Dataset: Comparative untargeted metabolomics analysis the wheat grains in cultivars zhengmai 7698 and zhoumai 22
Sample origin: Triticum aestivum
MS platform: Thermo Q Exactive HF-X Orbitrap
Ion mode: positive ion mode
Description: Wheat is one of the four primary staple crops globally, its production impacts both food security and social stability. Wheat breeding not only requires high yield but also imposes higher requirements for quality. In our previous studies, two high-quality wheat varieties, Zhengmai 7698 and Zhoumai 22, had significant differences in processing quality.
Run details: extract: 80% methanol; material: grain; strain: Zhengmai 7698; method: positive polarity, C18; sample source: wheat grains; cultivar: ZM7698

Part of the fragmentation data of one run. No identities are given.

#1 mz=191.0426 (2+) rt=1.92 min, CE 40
56.943 (109), 70.959 (181), 72.938 (153), 85.029 (96), 90.948 (140), 98.976 (125), 100.969 (146), 102.948 (101), 105.935 (138), 114.984 (399), 116.964 (219), 119.018 (116), 130.979 (740), 132.959 (102), 132.995 (182), 144.958 (302), 145.065 (167), 145.966 (250), 148.076 (999), 148.990 (237), 149.961 (133), 158.974 (259), 162.969 (349), 163.075 (95), 163.977 (152), 176.985 (341), 177.956 (355), 215.598 (143)

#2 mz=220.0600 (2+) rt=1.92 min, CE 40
55.935 (222), 58.066 (569), 72.081 (369), 72.938 (238), 84.045 (266), 85.029 (240), 90.948 (179), 98.976 (355), 110.975 (172), 116.985 (174), 118.943 (204), 130.050 (160), 135.945 (206), 156.102 (300), 161.028 (138), 161.961 (164), 164.956 (269), 170.997 (200), 174.006 (371), 174.113 (287), 177.956 (426), 182.033 (260), 184.097 (204), 191.039 (165), 191.972 (138), 192.017 (661), 202.109 (177), 213.841 (999)

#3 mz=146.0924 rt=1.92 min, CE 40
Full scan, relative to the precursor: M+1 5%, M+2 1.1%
62.476 (621), 62.479 (999), 76.531 (466), 84.466 (492), 121.584 (436), 134.963 (474)

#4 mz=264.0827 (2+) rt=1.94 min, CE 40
57.034 (61), 69.034 (77), 72.938 (49), 73.029 (94), 81.045 (62), 85.029 (148), 97.029 (127), 118.086 (241), 119.090 (172), 122.071 (999), 127.039 (137), 143.019 (47), 144.048 (305), 145.049 (49), 146.093 (59), 147.096 (62), 153.040 (60), 155.019 (118), 173.030 (69), 174.045 (130), 174.546 (50), 183.050 (138), 183.552 (57), 185.029 (88), 191.972 (74), 208.884 (69), 220.657 (57), 245.050 (227)

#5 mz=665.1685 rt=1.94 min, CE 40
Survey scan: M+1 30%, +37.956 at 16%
136.062 (141), 214.128 (370), 214.154 (999), 300.945 (191), 307.306 (89), 665.164 (730)

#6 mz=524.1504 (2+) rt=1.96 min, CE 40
73.029 (114), 85.029 (298), 97.028 (188), 127.039 (209), 136.062 (312), 136.075 (168), 145.049 (164), 165.055 (144), 170.997 (192), 182.033 (443), 182.081 (326), 191.039 (632), 200.045 (232), 201.008 (145), 213.573 (170), 213.613 (359), 219.018 (137), 221.566 (126), 261.028 (172), 272.065 (911), 300.961 (108), 353.092 (716), 353.590 (114), 362.097 (469), 362.600 (114), 443.124 (999), 443.627 (274), 524.153 (284)

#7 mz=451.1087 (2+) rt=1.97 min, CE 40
69.034 (291), 73.029 (118), 85.029 (999), 91.039 (110), 97.029 (328), 99.044 (133), 127.039 (774), 145.049 (566), 174.969 (200), 185.971 (140), 186.970 (458), 198.970 (274), 214.094 (174), 215.872 (657), 215.897 (344), 216.979 (205), 234.990 (198), 277.001 (753), 279.552 (176), 280.052 (256), 281.051 (100), 288.999 (107), 300.945 (143), 307.011 (117), 337.021 (409), 362.011 (98), 397.042 (342), 399.133 (98)

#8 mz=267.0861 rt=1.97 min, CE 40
122.072 (88), 136.062 (999), 147.045 (37), 153.055 (61), 177.055 (198), 180.888 (30), 182.978 (52), 197.892 (34), 207.065 (56), 208.884 (47), 253.882 (59), 254.889 (30), 267.087 (38)

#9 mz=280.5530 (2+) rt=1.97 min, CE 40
61.029 (136), 69.034 (271), 72.081 (170), 73.029 (187), 85.029 (801), 91.039 (127), 97.029 (345), 127.039 (639), 132.959 (167), 145.050 (356), 174.969 (249), 186.969 (279), 198.969 (210), 200.025 (149), 208.884 (291), 213.331 (621), 216.123 (295), 226.893 (207), 234.990 (266), 236.879 (156), 236.991 (204), 238.986 (172), 244.118 (235), 254.888 (131), 262.129 (999), 277.001 (488), 279.001 (312), 337.021 (145)

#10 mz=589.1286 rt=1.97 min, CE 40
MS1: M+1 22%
98.976 (318), 110.976 (243), 132.958 (326), 158.974 (161), 158.997 (170), 170.974 (131), 170.997 (376), 174.969 (219), 182.996 (185), 186.969 (402), 189.008 (162), 198.970 (286), 201.008 (299), 216.979 (169), 219.018 (254), 234.990 (284), 261.029 (269), 277.000 (881), 279.039 (188), 300.966 (259), 307.010 (251), 321.049 (246), 337.022 (171), 397.042 (198), 409.004 (155), 423.080 (999), 427.017 (206), 543.126 (179)

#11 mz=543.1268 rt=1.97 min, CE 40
98.976 (17), 136.062 (12), 182.998 (14), 201.007 (14), 300.939 (24), 300.980 (57), 340.949 (12), 381.078 (126), 423.079 (18), 523.662 (15), 543.132 (999)

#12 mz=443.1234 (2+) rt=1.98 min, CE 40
73.029 (79), 85.029 (130), 97.029 (68), 127.039 (105), 132.959 (64), 146.023 (102), 158.996 (79), 161.028 (76), 170.996 (83), 174.969 (76), 182.034 (264), 191.039 (338), 198.969 (110), 200.045 (147), 210.970 (60), 216.981 (61), 219.017 (88), 234.990 (94), 261.028 (122), 272.065 (999), 272.567 (183), 277.001 (452), 281.070 (127), 307.011 (135), 362.097 (371), 362.599 (104), 397.043 (63), 443.125 (112)

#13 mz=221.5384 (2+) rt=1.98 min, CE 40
58.066 (999), 74.061 (52), 104.107 (166), 148.076 (67), 160.075 (57), 161.961 (62), 179.971 (37), 213.833 (80)

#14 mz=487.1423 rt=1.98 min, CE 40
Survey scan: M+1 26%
91.065 (597), 145.051 (646), 270.853 (649), 300.958 (648), 387.172 (999)

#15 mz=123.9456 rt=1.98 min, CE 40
80.050 (999), 96.045 (607), 99.061 (475)

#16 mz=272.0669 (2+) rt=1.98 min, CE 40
57.034 (126), 69.034 (73), 73.029 (189), 85.029 (163), 97.029 (136), 98.976 (201), 110.013 (101), 110.976 (80), 119.018 (131), 127.039 (113), 131.018 (80), 140.023 (96), 146.023 (161), 155.028 (102), 158.997 (161), 161.028 (125), 170.997 (190), 182.034 (514), 182.997 (89), 189.007 (96), 191.039 (876), 191.541 (95), 200.044 (291), 201.007 (144), 219.017 (175), 261.028 (163), 263.060 (196), 272.065 (999)

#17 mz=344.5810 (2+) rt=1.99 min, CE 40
69.034 (356), 70.066 (188), 85.029 (755), 97.029 (327), 127.039 (539), 136.076 (263), 144.959 (199), 145.049 (414), 153.066 (209), 165.066 (192), 173.523 (203), 182.081 (260), 197.038 (692), 217.694 (286), 217.720 (759), 223.054 (217), 225.070 (323), 238.975 (229), 241.064 (473), 245.050 (225), 263.554 (613), 264.078 (291), 269.059 (471), 280.075 (191), 300.974 (252), 326.080 (999), 327.086 (288), 364.049 (334)

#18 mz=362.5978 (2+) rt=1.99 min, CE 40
69.034 (147), 73.029 (105), 85.029 (457), 97.029 (208), 98.976 (116), 127.039 (267), 143.957 (110), 145.049 (204), 158.997 (155), 170.997 (131), 182.034 (243), 191.039 (337), 191.541 (122), 200.045 (369), 212.978 (137), 214.994 (140), 216.829 (311), 219.017 (206), 233.952 (116), 258.983 (613), 261.028 (173), 272.065 (320), 279.001 (131), 281.071 (999), 281.572 (182), 286.979 (250), 344.000 (308), 380.021 (298)

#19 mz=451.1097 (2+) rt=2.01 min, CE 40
69.034 (98), 85.029 (357), 97.029 (116), 127.039 (354), 144.497 (46), 145.050 (259), 174.970 (131), 186.970 (173), 187.151 (46), 198.970 (107), 208.880 (47), 213.331 (999), 216.980 (102), 234.991 (82), 276.002 (52), 277.001 (286), 280.052 (78), 289.000 (46), 289.056 (73), 300.974 (230), 307.011 (48), 337.024 (155), 362.010 (62), 397.043 (113), 419.940 (48), 610.141 (45), 705.075 (59), 776.220 (52)

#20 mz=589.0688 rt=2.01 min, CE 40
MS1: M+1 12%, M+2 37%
98.976 (182), 132.958 (419), 144.958 (150), 158.974 (188), 170.997 (279), 174.969 (325), 182.996 (163), 186.968 (441), 198.969 (400), 201.007 (163), 210.970 (188), 213.864 (584), 213.890 (893), 216.980 (244), 219.018 (156), 234.990 (330), 261.028 (362), 277.001 (999), 279.039 (185), 300.947 (279), 306.975 (160), 307.010 (415), 321.050 (330), 337.023 (260), 397.041 (150), 409.009 (174), 423.082 (696), 427.014 (226)

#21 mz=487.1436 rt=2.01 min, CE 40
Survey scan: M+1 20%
127.038 (278), 165.175 (238), 216.995 (593), 217.022 (999), 300.962 (500)

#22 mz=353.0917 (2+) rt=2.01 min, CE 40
57.034 (130), 62.377 (59), 73.029 (128), 85.029 (202), 97.029 (106), 98.976 (100), 119.018 (67), 127.039 (104), 131.018 (68), 155.029 (64), 158.997 (64), 161.029 (79), 170.997 (126), 182.033 (314), 191.039 (391), 191.541 (81), 200.044 (87), 201.007 (98), 216.559 (68), 216.584 (339), 219.018 (133), 261.028 (95), 263.060 (346), 272.065 (930), 272.567 (172), 300.947 (71), 329.003 (58), 353.093 (999)

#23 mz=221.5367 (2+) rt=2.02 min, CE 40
58.066 (999), 59.069 (32), 74.061 (48), 90.948 (35), 104.107 (167), 148.076 (63), 160.076 (63), 161.961 (64), 179.971 (35), 207.967 (30), 218.077 (35)

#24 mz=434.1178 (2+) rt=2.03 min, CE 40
62.384 (97), 69.034 (107), 85.029 (200), 97.029 (132), 127.039 (156), 152.024 (61), 158.997 (66), 170.997 (63), 173.029 (91), 182.034 (478), 182.536 (75), 182.997 (124), 191.039 (371), 201.008 (95), 216.005 (100), 216.030 (457), 219.018 (73), 254.954 (72), 261.029 (111), 263.059 (249), 264.078 (77), 272.065 (350), 272.965 (86), 300.959 (155), 353.048 (101), 353.092 (999), 353.592 (182), 434.117 (348)

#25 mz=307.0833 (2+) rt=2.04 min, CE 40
58.996 (83), 76.022 (959), 84.045 (410), 86.990 (31), 116.017 (259), 130.050 (213), 142.032 (133), 144.011 (178), 162.022 (597), 170.027 (52), 179.048 (999), 187.054 (33), 215.049 (41), 233.059 (294), 245.059 (60), 291.065 (41)

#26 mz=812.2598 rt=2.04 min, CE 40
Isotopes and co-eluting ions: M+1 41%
68.013 (84), 79.074 (89), 214.961 (242), 214.987 (999), 300.945 (180), 300.984 (159), 359.348 (102), 403.701 (97)

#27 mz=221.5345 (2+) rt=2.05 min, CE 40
58.066 (999), 74.061 (53), 104.107 (140), 148.076 (68), 160.075 (54), 161.961 (47), 215.431 (65)

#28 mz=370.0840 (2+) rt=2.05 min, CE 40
63.405 (207), 69.034 (476), 70.024 (146), 85.029 (873), 94.005 (174), 97.029 (378), 99.044 (177), 104.819 (155), 108.832 (166), 116.588 (207), 127.039 (565), 145.049 (589), 147.117 (185), 157.229 (173), 157.495 (160), 174.970 (291), 186.969 (412), 217.669 (409), 217.695 (999), 234.991 (264), 277.001 (565), 279.003 (200), 295.008 (201), 323.458 (197), 397.043 (203), 482.049 (210), 628.070 (195)

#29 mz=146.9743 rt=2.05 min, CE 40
53.940 (276), 68.998 (341), 90.948 (291), 119.049 (367), 129.018 (999)

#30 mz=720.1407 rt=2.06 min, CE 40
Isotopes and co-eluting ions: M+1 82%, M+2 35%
96.913 (75), 111.129 (82), 215.033 (999), 300.979 (186), 390.839 (104), 526.288 (81), 531.289 (80)
